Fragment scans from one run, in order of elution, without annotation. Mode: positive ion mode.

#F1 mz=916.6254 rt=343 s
174.0011=0.285 210.0551=0.481 311.2029=0.323 350.1625=0.285 440.0712=0.278 546.9788=0.361 688.3758=0.297 820.2130=1.000 821.2190=0.500 822.2086=0.741 880.2371=0.355 881.2277=0.380 882.2267=0.437 913.2839=0.418

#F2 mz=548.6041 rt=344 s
281.1321=0.076 306.2024=0.448 307.2019=0.080 316.1897=0.075 400.2838=0.144 401.2844=0.087 411.2772=0.078 416.3139=0.132 428.2754=1.000 429.2789=0.380 460.3014=0.178 461.3054=0.168 516.3282=0.316 517.3298=0.216

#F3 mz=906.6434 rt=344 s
426.0900=0.149 804.2361=0.274 805.2380=0.320 806.2351=0.952 807.2357=0.695 808.2363=0.318 809.2338=0.199 865.2554=0.110 866.2560=0.186 867.2574=0.290 868.2610=0.167 902.2322=0.750 903.2372=0.965 904.2319=1.000

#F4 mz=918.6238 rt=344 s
229.1087=0.453 272.1620=0.385 494.1215=0.410 677.9739=0.513 721.3964=0.410 789.9868=0.504 818.7379=0.419 821.2032=0.607 822.2149=0.812 823.2247=0.530 880.2275=0.855 882.2259=0.727 915.2637=0.633 916.2017=1.000

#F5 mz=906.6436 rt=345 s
182.0241=0.339 399.1590=0.180 763.2393=0.202 804.2361=0.286 805.2372=0.231 806.2297=0.973 807.2357=0.504 808.2353=0.437 866.2520=0.586 867.2601=0.294 868.2575=0.189 902.2282=0.854 903.2336=1.000 904.2316=0.913

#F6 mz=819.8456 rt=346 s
101.0595=0.161 111.0428=0.298 112.0456=0.176 143.0690=0.747 175.0937=0.308 207.1331=0.190 225.1468=0.212 243.1565=0.499 303.1430=0.195 449.2856=0.169 467.2986=0.343 485.3105=1.000 486.3114=0.448 645.3823=0.291

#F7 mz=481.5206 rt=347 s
137.1304=0.155 270.1663=0.155 286.8776=0.169 293.0338=0.162 319.0369=0.183 333.2043=0.193 343.1912=0.214 344.2012=0.176 345.2060=0.462 384.0531=0.155 411.0931=0.169 429.1987=0.166 447.3218=0.159 479.2864=1.000

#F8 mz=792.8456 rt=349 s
208.1153=0.382 339.1077=0.439 385.2442=0.634 403.2528=0.488 481.3035=0.748 502.3428=0.577 546.3210=1.000 564.3412=0.569 565.3343=0.512 661.3876=0.414 679.4021=0.870 680.4039=0.528 745.7882=0.504 779.1865=0.431

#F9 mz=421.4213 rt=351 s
146.9790=0.522 149.0357=0.311 173.0499=0.292 194.0603=0.335 282.9019=0.286 288.9193=0.391 320.8849=0.298 321.1416=1.000 325.1440=0.304 354.1922=0.304 357.1567=0.366 368.2138=0.404 382.7177=0.341 399.1856=0.304

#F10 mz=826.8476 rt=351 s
226.9487=0.314 272.1854=0.353 340.2006=0.333 410.0775=0.385 411.0800=0.404 532.3107=1.000 540.8820=0.346 550.3254=0.494 622.3566=0.436 629.3563=0.865 790.2195=0.385 792.2172=0.442 793.2267=0.429 811.4166=0.353

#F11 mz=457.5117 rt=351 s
109.0993=0.102 136.0749=0.117 137.0990=0.081 140.1069=0.111 153.0995=0.119 168.0998=0.342 182.0286=0.081 185.1264=0.110 321.2136=1.000 322.2183=0.279 323.2300=0.789 323.2917=0.082 324.2375=0.114 375.0786=0.088

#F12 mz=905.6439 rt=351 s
182.0263=0.130 403.1350=0.111 426.0954=0.119 804.2337=0.277 805.2398=0.326 806.2313=0.452 807.2397=0.423 808.2295=0.224 864.2545=0.135 866.2595=0.183 867.2582=0.192 868.2718=0.140 902.2325=1.000 903.2328=0.612

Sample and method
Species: Cyanobacteria
Acquired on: maXis
Preparation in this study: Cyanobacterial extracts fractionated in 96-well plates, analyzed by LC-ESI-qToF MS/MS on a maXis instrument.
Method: LC-ESI-qToF MS/MS, maXis
Title: Cyanobacteria
Repository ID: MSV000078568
